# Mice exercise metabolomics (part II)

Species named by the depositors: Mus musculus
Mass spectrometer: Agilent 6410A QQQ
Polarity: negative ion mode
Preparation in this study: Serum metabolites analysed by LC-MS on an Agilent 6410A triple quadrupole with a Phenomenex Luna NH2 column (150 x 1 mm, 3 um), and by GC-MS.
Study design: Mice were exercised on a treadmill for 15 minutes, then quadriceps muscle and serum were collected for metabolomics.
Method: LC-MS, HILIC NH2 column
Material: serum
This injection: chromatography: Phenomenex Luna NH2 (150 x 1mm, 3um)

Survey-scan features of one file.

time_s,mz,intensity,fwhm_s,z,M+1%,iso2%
1279,396.869,2.6e3,62,1,37,-
1279,330.921,2.6e3,92,-,-,-
1282,234.926,3.1e3,39,-,-,-
1283,247.044,3.0e3,7,-,-,-
1284,154.952,7.9e3,18,-,-,-
1287,207.073,4.8e3,105,-,-,-
1288,136.941,2.5e3,30,-,-,-
1291,172.962,1.5e4,18,-,-,-
1291,247.046,2.8e3,6,-,-,-
1295,175.046,7.7e3,11,-,-,-
1299,208.937,1.4e4,8,-,-,-
1304,210.938,5.8e3,8,-,-,-
1305,175.051,7.6e3,8,-,-,-
1306,172.965,1.4e4,8,-,-,-
1306,208.941,1.3e4,8,-,-,-
1307,247.050,2.8e3,8,-,-,-
1307,292.899,2.2e3,7,-,-,-
1309,286.919,1.1e4,8,-,-,-
1309,207.071,4.7e3,13,1,16,-
1309,233.926,3.1e3,13,-,-,-
1312,232.926,1.8e4,13,-,-,-
1312,286.913,1.1e4,13,-,-,-
1314,312.909,3.1e3,13,-,-,-
1316,210.933,5.8e3,13,-,-,-
1316,396.866,2.3e3,13,-,-,-
1316,980.016,4.8e4,259,1,23,6
1316,955.972,1.9e4,257,1,21,36
1316,966.001,6.8e3,256,1,35,-
1316,336.901,5.1e3,11,-,-,-
1318,292.893,2.7e3,13,-,-,-
1318,208.936,1.3e4,13,-,-,-
1325,247.044,3.2e3,7,-,-,-
1326,232.927,1.7e4,7,-,-,-
1326,286.913,1.1e4,7,1,19,-
1327,255.236,3.0e3,12,-,-,-
1327,136.938,2.4e3,7,-,-,-
1328,154.949,8.1e3,7,-,-,-
1328,207.071,4.6e3,7,1,18,-
1330,288.911,5.0e3,7,-,-,-
1333,336.901,5.4e3,12,-,-,-
1333,233.930,3.1e3,15,-,-,-
1337,208.941,1.3e4,15,-,-,-
1337,255.239,2.9e3,15,1,25,-
1339,234.928,2.6e3,11,-,-,-
1340,258.927,6.1e3,12,-,-,-
1340,247.048,2.8e3,12,1,18,-
1341,336.905,5.7e3,12,-,-,-
1341,396.869,2.6e3,19,1,32,-
1343,136.942,2.7e3,25,-,-,-
1344,210.937,5.8e3,22,-,-,-
1347,232.930,1.9e4,18,-,-,-
1347,208.939,1.3e4,85,-,-,-
1349,154.953,8.5e3,21,-,-,-
1349,288.915,5.6e3,19,-,-,-
1351,364.892,2.6e3,71,1,25,-
1354,136.939,2.6e3,10,-,-,-
1362,210.935,6.3e3,26,-,-,-
1371,288.914,5.3e3,65,-,-,-
1371,207.072,5.3e3,42,-,-,-
1371,247.045,2.8e3,42,-,-,-
1376,233.928,3.5e3,83,-,-,-
1379,286.916,1.1e4,81,-,-,-
1383,255.236,3.1e3,57,-,-,-
1384,210.937,6.0e3,33,-,-,-
1386,234.926,3.2e3,56,-,-,-
1387,258.925,7.6e3,54,-,-,-
1389,232.929,1.9e4,74,-,-,-
1390,247.047,3.1e3,21,-,-,-
1390,292.894,3.1e3,54,-,-,-
1391,136.941,3.1e3,52,-,-,-
1395,172.962,1.8e4,48,-,-,-
1397,312.912,4.4e3,17,-,-,-
1398,330.927,2.6e3,8,-,-,-
1399,336.902,7.0e3,84,1,31,-
1401,175.047,9.6e3,63,-,-,-
1404,154.951,1.1e4,58,-,-,-
1409,210.934,5.8e3,12,-,-,-
1409,255.238,3.1e3,8,-,-,-
1411,364.891,2.3e3,25,-,-,-
1412,172.964,1.9e4,26,-,-,-
1412,364.895,2.6e3,50,-,-,-
1417,172.961,1.8e4,22,-,-,-
1417,312.911,4.5e3,25,-,-,-
1422,175.046,9.2e3,24,-,-,-
1422,336.901,7.3e3,26,-,-,-
1423,175.049,1.0e4,34,-,-,-
1423,210.938,5.4e3,21,-,-,-
1424,286.915,1.2e4,22,1,17,45
1424,207.074,5.9e3,44,-,-,-
1424,255.235,2.8e3,19,1,23,-
1424,173.961,2.4e3,29,-,-,-
1428,154.954,1.0e4,16,-,-,-
1429,154.950,1.0e4,22,-,-,-
1429,136.939,3.3e3,30,-,-,-
1431,330.922,3.5e3,94,1,25,-
1431,233.931,3.0e3,22,-,-,-
1432,208.937,1.3e4,20,-,-,-
1435,335.906,2.4e3,69,-,-,-
1442,208.941,1.3e4,11,-,-,-
1442,207.076,5.2e3,5,-,-,-
1442,173.965,2.5e3,19,-,-,-
1445,396.868,4.0e3,143,-,-,-
1445,292.895,3.4e3,24,-,-,-
1447,233.930,3.7e3,15,-,-,-
1449,234.928,3.0e3,20,-,-,-
1450,173.961,2.2e3,23,-,-,-
1454,255.236,3.0e3,34,-,-,-
1458,314.912,2.6e3,87,-,-,-
1463,336.902,8.0e3,45,-,-,-
1469,207.077,6.2e3,8,-,-,-
1469,247.045,3.4e3,19,-,-,-
1470,312.911,5.3e3,34,-,-,-
1471,154.951,1.1e4,37,-,-,-
1475,136.941,3.6e3,71,-,-,-
1476,172.961,2.0e4,30,-,-,-
1476,207.072,5.7e3,42,-,-,-
1476,330.921,3.3e3,12,-,-,-
1476,364.891,2.6e3,40,-,-,-
1477,292.893,3.1e3,14,-,-,-
1478,233.927,3.5e3,14,-,-,-
1478,314.908,2.3e3,10,-,-,-
1481,172.960,1.9e4,7,-,-,-
1482,175.046,1.1e4,38,-,-,-
1483,292.899,3.2e3,11,-,-,-
1483,234.926,3.2e3,28,-,-,-
1483,364.897,2.4e3,11,-,-,-
1484,154.950,1.0e4,7,-,-,-
1486,210.940,5.8e3,10,-,-,-
1488,208.942,1.3e4,28,-,-,-
1491,247.047,3.6e3,19,-,-,-
1491,136.943,3.2e3,42,-,-,-
1492,286.917,1.1e4,14,-,-,-
1492,288.915,5.9e3,45,-,-,-
1492,396.871,3.5e3,25,-,-,-
1493,154.951,1.0e4,5,-,-,-
1493,175.047,9.3e3,5,-,-,-
1493,364.894,2.5e3,12,-,-,-
1494,336.903,7.4e3,82,-,-,-
1494,210.936,5.3e3,6,-,-,-
1496,258.927,8.4e3,28,-,-,-
1500,207.071,5.4e3,8,-,-,-
1503,175.051,9.9e3,13,-,-,-
1505,172.965,2.0e4,28,-,-,-
1505,207.077,6.1e3,28,-,-,-
1505,292.899,2.9e3,13,-,-,-
1505,255.240,2.7e3,26,1,29,-
1506,364.897,2.3e3,6,-,-,-
1510,172.961,2.0e4,13,-,-,-
1511,232.928,1.9e4,13,-,-,-
1512,258.925,8.3e3,46,-,-,-
1513,257.930,2.3e3,32,-,-,-
1515,175.046,1.0e4,13,-,-,-
1515,312.913,4.9e3,41,-,-,-
1515,136.941,3.6e3,21,-,-,-
1516,172.964,2.1e4,21,-,-,-
1516,247.046,3.6e3,65,-,-,-
1516,233.931,3.2e3,52,-,-,-
1519,292.896,3.0e3,28,-,-,-
1523,310.905,2.2e3,70,-,-,-
1524,210.936,5.9e3,26,-,-,-
1524,173.963,2.3e3,15,-,-,-
1525,314.910,2.4e3,56,-,-,-
1528,233.929,3.1e3,28,-,-,-
1529,154.952,1.2e4,28,-,-,-
1531,232.931,2.0e4,21,-,-,-
1531,207.077,6.1e3,7,-,-,-
1533,364.890,2.3e3,7,-,-,-
1534,136.940,3.4e3,8,-,-,-
1537,154.951,1.2e4,38,-,-,-
1537,292.894,3.1e3,21,-,-,-
1540,232.928,2.0e4,38,-,-,-
1540,312.911,5.5e3,36,-,-,-
1540,330.923,3.5e3,87,-,-,-
1540,173.961,2.6e3,20,-,-,-
1540,337.901,2.3e3,38,-,-,-
1541,255.237,2.8e3,46,-,-,-
1542,234.926,3.0e3,36,-,-,-
1544,247.044,3.7e3,15,-,-,-
1545,233.928,3.4e3,34,-,-,-
1545,292.898,3.2e3,7,-,-,-
1548,208.938,1.4e4,61,-,-,-
1550,956.975,3.8e3,244,-,-,-
1550,982.015,2.4e3,244,-,-,-
1553,288.913,5.2e3,29,-,-,-
1553,364.892,2.6e3,33,-,-,-
1555,210.936,6.6e3,38,-,-,-
1555,136.941,3.4e3,29,-,-,-
1557,175.047,1.1e4,54,-,-,-
1558,257.928,2.4e3,26,-,-,-
1559,207.072,6.0e3,11,-,-,-
1559,173.960,2.8e3,11,-,-,-
1559,292.895,2.8e3,10,-,-,-
1560,312.911,4.8e3,11,-,-,-
1560,330.922,3.4e3,11,-,-,-
1566,966.001,6.0e3,244,-,-,-
1567,980.016,4.6e4,244,1,21,-
1567,955.972,1.8e4,244,-,-,-
1567,957.970,5.7e3,244,-,-,-
1567,996.011,3.3e3,244,1,27,-
1576,286.915,1.1e4,15,-,-,-
